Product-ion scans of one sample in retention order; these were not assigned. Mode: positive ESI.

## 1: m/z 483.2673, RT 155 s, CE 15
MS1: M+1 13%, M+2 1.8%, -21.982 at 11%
m/z (Th): 115.053 145.102 183.116 189.056 202.005 204.072 291.126 307.151 309.126 311.060 311.701 374.087 377.026 406.149 423.200 429.165 429.171 483.273
INTENSITY: 14 18 13 15 16 26 17 13 23 32 14 15 12 19 12 25 20 100

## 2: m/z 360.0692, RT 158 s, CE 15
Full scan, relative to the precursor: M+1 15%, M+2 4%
m/z (Th): 110.977 128.001 170.082 171.095 183.095 185.108 199.089 212.092 214.105 219.080 227.128 245.041 255.110 257.094 273.122 283.111 305.158 345.117
INTENSITY: 34 48 37 52 29 29 37 30 35 43 32 41 96 31 100 33 29 36

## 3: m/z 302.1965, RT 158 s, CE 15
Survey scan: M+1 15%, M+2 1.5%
m/z (Th): 103.054 117.068 122.092 124.075 132.907 135.105 138.090 141.070 144.102 145.106 181.104 189.042 193.055 196.077 225.237 228.046 243.168 302.193
INTENSITY: 64 40 36 46 43 41 60 73 38 54 100 59 44 49 49 49 38 38

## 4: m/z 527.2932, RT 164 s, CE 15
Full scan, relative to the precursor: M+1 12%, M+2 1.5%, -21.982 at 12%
m/z (Th): 124.007 151.034 172.078 188.150 188.869 195.984 236.937 246.006 291.093 309.041 353.030 353.133 355.174 409.019 446.199 473.195 473.206 527.293
INTENSITY: 30 29 23 34 23 26 24 27 23 35 64 29 100 23 31 30 26 85

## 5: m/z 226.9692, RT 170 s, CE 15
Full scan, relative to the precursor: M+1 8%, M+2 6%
m/z (Th): 110.073 121.075 126.938 127.050 135.117 147.980 147.984 148.986 151.039 152.064 154.068 159.011 170.093 174.057 180.077 184.041 184.990 197.059
INTENSITY: 16 28 10 10 10 70 100 19 10 11 15 11 17 10 12 13 10 13

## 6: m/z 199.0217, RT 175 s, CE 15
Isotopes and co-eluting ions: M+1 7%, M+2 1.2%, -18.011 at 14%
m/z (Th): 103.052 113.987 121.030 122.031 123.035 123.041 131.086 147.048 153.074 159.078 162.089 171.068 173.064
INTENSITY: 47 22 54 41 27 100 25 20 23 24 30 16 47

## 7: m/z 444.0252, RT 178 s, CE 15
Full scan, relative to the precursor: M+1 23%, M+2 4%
m/z (Th): 176.963 176.988 192.958 203.974 204.983 221.984 231.970 242.004 249.981 279.006 285.992 312.979 312.985 323.995 324.999 340.999 342.004 387.004
INTENSITY: 33 17 16 82 15 17 20 13 18 15 12 24 13 100 23 35 14 26

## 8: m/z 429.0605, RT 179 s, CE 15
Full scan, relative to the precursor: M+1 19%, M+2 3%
m/z (Th): 105.072 135.081 157.992 172.007 173.133 176.003 176.988 181.054 188.001 190.015 190.021 201.163 215.997 219.173 234.007 234.013 235.010 235.171
INTENSITY: 18 28 100 52 40 18 27 18 23 46 18 23 99 18 45 18 20 23

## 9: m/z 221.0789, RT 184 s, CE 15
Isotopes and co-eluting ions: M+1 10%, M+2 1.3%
m/z (Th): 109.074 113.986 115.944 117.057 120.952 122.914 123.077 131.085 141.059 147.080 152.062 159.011 161.061 171.996 174.014 182.022 195.066 207.053
INTENSITY: 32 62 32 47 45 48 55 53 42 100 40 40 36 34 60 68 36 34

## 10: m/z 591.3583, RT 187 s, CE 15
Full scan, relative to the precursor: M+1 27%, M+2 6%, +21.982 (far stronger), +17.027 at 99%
m/z (Th): 133.087 164.930 171.069 174.020 220.133 270.054 280.069 281.072 318.922 323.162 329.220 360.136 393.225 403.060 415.147 435.790 495.498 538.877
INTENSITY: 56 79 100 94 85 59 89 81 70 61 85 80 63 63 67 80 61 76

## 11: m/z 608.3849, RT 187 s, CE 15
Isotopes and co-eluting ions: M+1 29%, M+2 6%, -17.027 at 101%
m/z (Th): 114.066 133.089 154.012 177.111 179.122 189.037 201.123 213.061 263.076 311.060 383.061 398.872 415.996 431.104 436.147 436.382 563.110 608.379
INTENSITY: 73 64 71 45 62 64 48 100 65 45 50 56 52 62 55 50 47 65

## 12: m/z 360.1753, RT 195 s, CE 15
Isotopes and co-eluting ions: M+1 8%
m/z (Th): 114.972 153.855 173.061 173.999 180.028 183.045 184.052 192.022 209.063 227.075 245.016 253.958 255.149 305.156 315.147 342.288 350.198 360.175
INTENSITY: 29 25 24 22 47 28 20 27 21 39 20 28 39 25 20 30 21 100

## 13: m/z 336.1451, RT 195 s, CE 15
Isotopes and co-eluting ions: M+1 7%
m/z (Th): 105.074 107.049 124.043 125.957 126.094 132.079 137.979 147.101 163.992 179.077 190.978 208.878 233.856 234.077 237.844 260.888 261.025 271.082
INTENSITY: 71 59 94 59 77 61 79 64 100 54 71 61 52 54 66 78 70 71

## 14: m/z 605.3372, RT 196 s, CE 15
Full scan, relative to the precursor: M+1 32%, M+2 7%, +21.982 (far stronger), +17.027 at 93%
m/z (Th): 129.106 172.979 186.169 192.073 245.047 356.112 361.980 363.066 382.958 430.148 432.135 474.559 521.213 541.164 541.734 552.284 554.064 598.115
INTENSITY: 57 54 95 46 68 46 44 47 58 56 100 76 47 46 47 58 64 44

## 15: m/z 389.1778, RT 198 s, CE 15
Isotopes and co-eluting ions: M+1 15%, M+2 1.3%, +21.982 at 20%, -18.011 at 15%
m/z (Th): 143.052 149.024 160.087 169.122 171.085 175.111 224.266 225.940 244.989 250.025 251.025 262.015 266.973 286.798 307.148 344.800 351.929 364.730
INTENSITY: 24 100 17 26 19 26 32 18 18 23 18 19 21 20 19 22 20 55

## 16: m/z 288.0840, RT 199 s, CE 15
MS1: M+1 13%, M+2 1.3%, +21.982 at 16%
m/z (Th): 105.070 128.063 131.018 141.054 147.066 148.969 155.062 161.098 177.919 190.982 196.958 203.014 230.991 241.196 247.083 250.075 274.106 276.315
INTENSITY: 100 47 44 46 58 46 59 43 43 49 54 50 57 56 46 63 46 53

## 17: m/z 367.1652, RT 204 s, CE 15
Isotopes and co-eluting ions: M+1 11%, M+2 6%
m/z (Th): 131.906 141.018 149.924 150.053 162.013 166.079 171.861 187.048 188.049 192.109 201.021 207.136 217.089 220.841 233.070 246.031 263.894 265.074
INTENSITY: 84 81 56 47 50 65 97 73 52 58 100 53 97 50 61 47 53 73

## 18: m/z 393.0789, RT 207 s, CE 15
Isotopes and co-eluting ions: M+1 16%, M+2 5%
m/z (Th): 105.072 149.022 149.100 157.088 165.080 187.166 191.042 207.157 217.049 221.110 229.135 231.015 255.105 260.012 270.252 278.091 297.116 339.192
INTENSITY: 70 100 76 67 69 50 85 65 93 61 96 59 50 52 70 67 56 59

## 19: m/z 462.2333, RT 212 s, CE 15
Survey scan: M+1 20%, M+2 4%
m/z (Th): 145.102 179.950 231.021 253.053 260.113 260.971 286.200 287.094 290.977 314.961 320.090 322.825 349.819 382.104 404.798 407.193 414.683 445.163
INTENSITY: 52 79 45 46 51 67 62 79 51 44 61 51 52 54 52 52 71 100

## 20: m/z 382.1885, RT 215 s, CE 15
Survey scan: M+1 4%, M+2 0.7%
m/z (Th): 107.085 181.010 182.089 185.017 192.007 205.085 206.085 207.098 208.132 227.140 276.868 277.904 279.082 286.931 300.800 315.132 325.051 334.289
INTENSITY: 34 49 39 30 30 60 48 100 41 34 61 34 39 31 30 37 39 30

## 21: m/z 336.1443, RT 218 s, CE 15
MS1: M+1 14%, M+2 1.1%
m/z (Th): 120.055 125.024 134.990 148.056 172.988 189.972 217.861 228.100 233.045 236.857 241.013 247.008 248.820 275.126 278.079 294.031 319.090 330.222
INTENSITY: 28 100 24 31 60 40 31 25 42 26 30 31 38 29 28 33 59 32

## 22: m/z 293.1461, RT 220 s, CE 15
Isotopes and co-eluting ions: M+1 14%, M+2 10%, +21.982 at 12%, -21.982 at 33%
m/z (Th): 133.981 143.088 155.048 159.056 160.991 169.150 179.075 182.995 194.064 194.905 200.882 209.905 222.129 229.078 231.048 234.285 237.057 275.128
INTENSITY: 38 100 59 43 47 72 81 38 74 60 57 52 76 43 40 43 66 48

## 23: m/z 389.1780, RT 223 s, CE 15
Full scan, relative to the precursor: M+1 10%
m/z (Th): 104.983 115.955 147.080 148.013 149.023 159.875 166.030 170.061 178.075 184.120 186.853 188.070 203.060 233.068 239.046 290.026 337.903 389.178
INTENSITY: 15 19 25 18 17 19 18 26 17 14 23 14 30 17 15 20 23 100

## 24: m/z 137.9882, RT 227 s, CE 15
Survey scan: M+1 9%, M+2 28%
m/z (Th): 107.053 112.381
INTENSITY: 100 78

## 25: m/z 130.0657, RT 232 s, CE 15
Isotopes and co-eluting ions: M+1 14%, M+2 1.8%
m/z (Th): 102.047 130.065
INTENSITY: 12 100

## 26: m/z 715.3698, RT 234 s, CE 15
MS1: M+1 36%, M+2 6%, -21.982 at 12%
m/z (Th): 247.987 279.037 339.907 345.108 421.151 462.196 523.011 526.192 561.538 649.900 649.918 653.590 657.365 658.371 659.376 677.158 700.669 715.372
INTENSITY: 1 1 1 1 1 1 1 1 1 1 1 1 21 7 1 1 1 100

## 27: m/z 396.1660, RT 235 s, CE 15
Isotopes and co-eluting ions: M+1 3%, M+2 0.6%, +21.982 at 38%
m/z (Th): 107.052 133.050 133.102 168.942 169.095 170.970 178.990 184.004 184.993 202.085 223.095 223.922 229.019 237.850 297.092 304.046 317.109 359.187
INTENSITY: 46 56 38 55 63 38 40 38 41 52 100 57 44 38 49 54 52 40

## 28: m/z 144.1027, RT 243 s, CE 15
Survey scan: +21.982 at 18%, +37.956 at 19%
m/z (Th): 144.100 144.104
INTENSITY: 59 100

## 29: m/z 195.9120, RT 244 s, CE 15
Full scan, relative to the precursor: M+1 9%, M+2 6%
m/z (Th): 111.966 133.913 138.068 141.058 141.070 154.086 169.104
INTENSITY: 56 24 100 28 19 67 23

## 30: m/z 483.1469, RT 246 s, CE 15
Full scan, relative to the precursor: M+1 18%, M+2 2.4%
m/z (Th): 119.007 119.013 211.011 221.028 242.905 247.098 305.955 307.151 327.407 354.260 384.704 403.135 404.135 443.866 448.539 465.143 466.141 483.144
INTENSITY: 28 22 39 23 24 65 35 27 26 26 25 49 49 25 37 29 24 100

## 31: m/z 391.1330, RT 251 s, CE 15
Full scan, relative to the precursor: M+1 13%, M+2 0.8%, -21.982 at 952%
m/z (Th): 104.993 116.994 121.028 125.869 139.041 145.947 148.041 149.021 149.025 153.912 193.018 203.102 215.105 244.068 260.838 273.106 301.012 340.668
INTENSITY: 40 66 40 40 46 44 94 100 77 46 44 90 84 46 84 54 46 88

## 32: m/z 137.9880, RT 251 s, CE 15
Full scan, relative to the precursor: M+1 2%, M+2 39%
m/z (Th): 117.513
INTENSITY: 100

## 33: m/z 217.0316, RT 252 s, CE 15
m/z (Th): 105.071 116.063 118.921 122.035 128.064 130.077 132.948 136.930 143.070 143.076 148.041 150.867 151.031 152.039 177.053 194.907
INTENSITY: 38 28 100 49 65 21 29 22 28 57 60 22 31 93 24 22

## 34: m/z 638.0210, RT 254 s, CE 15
m/z (Th): 112.087 159.111 167.043 202.118 214.081 232.095 251.167 268.129 314.055 315.053 424.656 464.111 464.125 539.253 584.872 604.371 607.626 630.337
INTENSITY: 63 51 41 42 77 46 53 49 100 55 41 52 84 48 50 56 78 46

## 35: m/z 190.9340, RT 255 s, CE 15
m/z (Th): 107.050 113.967 121.067 135.046 135.082 141.071 149.108 176.043
INTENSITY: 76 100 97 52 45 52 67 64

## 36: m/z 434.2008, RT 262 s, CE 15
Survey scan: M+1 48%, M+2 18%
m/z (Th): 116.987 136.957 145.105 163.002 183.140 197.056 212.828 233.134 249.840 253.251 298.364 311.930 323.091 336.867 349.899 353.099 393.777 399.175
INTENSITY: 46 52 100 43 37 56 31 38 32 37 32 48 41 39 41 32 34 51

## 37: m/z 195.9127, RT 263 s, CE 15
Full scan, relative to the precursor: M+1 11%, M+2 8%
m/z (Th): 113.966 114.948 114.968 115.054 118.922 120.942 128.065 138.068 140.062 153.070 154.077 156.976 185.024 191.906
INTENSITY: 34 25 25 54 45 41 53 27 41 89 27 59 100 34

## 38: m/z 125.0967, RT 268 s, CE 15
m/z (Th): 101.038 101.114
INTENSITY: 100 46

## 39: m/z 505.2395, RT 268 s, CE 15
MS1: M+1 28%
m/z (Th): 111.979 121.104 125.963 131.070 142.966 201.791 210.026 235.997 272.949 315.128 329.982 340.801 350.094 360.964 371.140 388.952 391.010 396.144
INTENSITY: 92 56 83 53 51 60 75 53 53 51 100 51 60 55 66 66 51 60

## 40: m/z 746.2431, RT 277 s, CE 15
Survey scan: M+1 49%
m/z (Th): 208.057 214.851 233.279 268.067 292.070 310.084 315.988 341.072 390.012 402.095 403.113 486.376 516.188 518.189 587.041 614.287 703.145 704.163
INTENSITY: 100 57 80 86 61 100 84 80 92 76 59 71 75 71 76 57 63 73

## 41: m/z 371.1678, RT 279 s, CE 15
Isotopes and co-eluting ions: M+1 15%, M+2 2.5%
m/z (Th): 147.996 156.935 157.103 164.117 180.104 191.109 194.126 195.137 197.118 199.021 210.942 237.131 242.881 250.078 264.840 283.062 285.107 345.362
INTENSITY: 79 42 51 52 45 66 45 100 48 39 58 48 64 42 43 45 42 54

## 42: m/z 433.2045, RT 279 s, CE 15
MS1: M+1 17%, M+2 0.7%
m/z (Th): 134.980 155.028 180.894 192.081 209.088 239.857 292.850 310.013 314.136 338.095 339.832 350.832 355.800 387.134 393.151 395.991 433.199 433.207
INTENSITY: 24 25 19 21 28 27 24 18 18 19 61 21 22 100 18 23 30 27

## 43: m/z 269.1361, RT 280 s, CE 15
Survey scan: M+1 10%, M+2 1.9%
m/z (Th): 114.970 132.903 135.117 142.072 148.927 149.091 153.039 165.069 167.944 171.855 177.123 189.013 190.874 190.983 210.926 221.001 228.891 233.045
INTENSITY: 48 100 41 46 36 55 46 79 64 35 34 38 50 38 64 41 47 38

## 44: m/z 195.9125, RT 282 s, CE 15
m/z (Th): 104.050 113.965 117.075 124.960 129.071 129.919 138.964 138.970 154.991 169.102 172.987 181.093
INTENSITY: 44 59 100 56 56 53 89 37 82 47 50 85

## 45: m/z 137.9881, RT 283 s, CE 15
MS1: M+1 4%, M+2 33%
m/z (Th): 115.052
INTENSITY: 100

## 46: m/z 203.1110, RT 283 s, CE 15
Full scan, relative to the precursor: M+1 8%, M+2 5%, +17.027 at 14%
m/z (Th): 125.094 133.064 163.065 165.969 173.081 188.077
INTENSITY: 52 72 55 100 69 58

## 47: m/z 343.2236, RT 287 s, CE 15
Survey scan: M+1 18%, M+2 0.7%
m/z (Th): 107.086 153.041 161.988 171.028 208.090 220.116 224.933 239.995 245.135 251.176 253.091 260.852 266.039 297.108 301.119 325.040 327.111 328.140
INTENSITY: 100 55 53 55 53 84 57 61 55 67 51 47 51 49 47 71 55 57

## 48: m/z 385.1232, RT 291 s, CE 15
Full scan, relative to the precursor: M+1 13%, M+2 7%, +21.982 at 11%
m/z (Th): 106.076 107.049 108.091 112.992 126.972 154.934 154.970 205.026 232.957 234.868 243.298 281.106 286.987 297.098 319.230 375.361 378.887 385.121
INTENSITY: 41 55 48 51 41 41 48 41 50 62 100 62 43 66 55 67 50 48

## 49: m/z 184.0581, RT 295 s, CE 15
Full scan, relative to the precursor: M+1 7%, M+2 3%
m/z (Th): 101.966 126.091 127.041 127.097 129.070 132.903 137.071 140.066 143.032
INTENSITY: 62 100 24 66 24 38 29 41 47

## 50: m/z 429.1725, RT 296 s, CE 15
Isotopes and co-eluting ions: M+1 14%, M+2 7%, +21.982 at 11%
m/z (Th): 123.013 135.976 156.082 172.087 189.930 194.046 199.129 201.080 210.057 222.850 241.889 273.138 279.031 305.090 309.093 363.723 368.941 369.978
INTENSITY: 82 95 69 56 67 82 59 72 59 56 64 100 82 69 67 79 67 62

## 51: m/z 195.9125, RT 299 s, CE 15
m/z (Th): 103.025 113.965 152.064
INTENSITY: 70 100 41

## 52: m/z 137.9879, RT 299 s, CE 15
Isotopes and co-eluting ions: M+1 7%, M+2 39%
m/z (Th): 104.917
INTENSITY: 100

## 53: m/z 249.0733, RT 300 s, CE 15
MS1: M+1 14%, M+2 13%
m/z (Th): 119.018 128.060 129.073 132.904 133.914 149.907 150.917 161.061 167.921 171.077 173.061 185.928 190.934 192.985 203.110 204.112 208.944 227.940
INTENSITY: 17 13 20 81 38 46 30 38 100 26 20 13 23 16 25 18 14 22

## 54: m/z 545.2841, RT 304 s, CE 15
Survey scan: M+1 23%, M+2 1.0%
m/z (Th): 124.993 141.068 182.962 202.064 228.933 272.757 284.064 294.264 309.770 361.190 365.319 369.100 371.169 416.045 422.107 458.680 521.469 545.291
INTENSITY: 19 11 10 13 14 14 12 17 12 14 14 11 11 12 12 10 12 100

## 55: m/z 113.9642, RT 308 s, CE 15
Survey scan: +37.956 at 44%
m/z (Th): 102.956 109.740 109.790
INTENSITY: 100 90 68

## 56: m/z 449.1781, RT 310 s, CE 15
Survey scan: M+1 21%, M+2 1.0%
m/z (Th): 123.044 125.098 186.129 246.112 276.158 277.156 439.952 446.058 449.178
INTENSITY: 7 3 4 3 69 5 4 4 100

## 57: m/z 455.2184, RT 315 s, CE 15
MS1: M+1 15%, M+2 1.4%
m/z (Th): 145.014 237.111 243.063 248.869 254.811 281.167 281.173 299.093 300.842 310.274 312.005 323.108 331.168 342.143 363.760 413.263 428.227 455.217
INTENSITY: 12 12 15 19 10 13 31 14 18 19 12 13 13 20 11 11 21 100

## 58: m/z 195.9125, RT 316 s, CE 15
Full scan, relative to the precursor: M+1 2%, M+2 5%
m/z (Th): 113.963 124.153 156.981 178.081 180.097
INTENSITY: 76 76 100 95 89

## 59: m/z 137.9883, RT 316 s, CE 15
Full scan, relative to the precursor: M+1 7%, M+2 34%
m/z (Th): 127.132
INTENSITY: 100

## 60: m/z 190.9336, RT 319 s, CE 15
m/z (Th): 123.045 131.084 134.891 135.057 149.061
INTENSITY: 100 89 55 39 50

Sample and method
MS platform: Waters SYNAPT G2-S
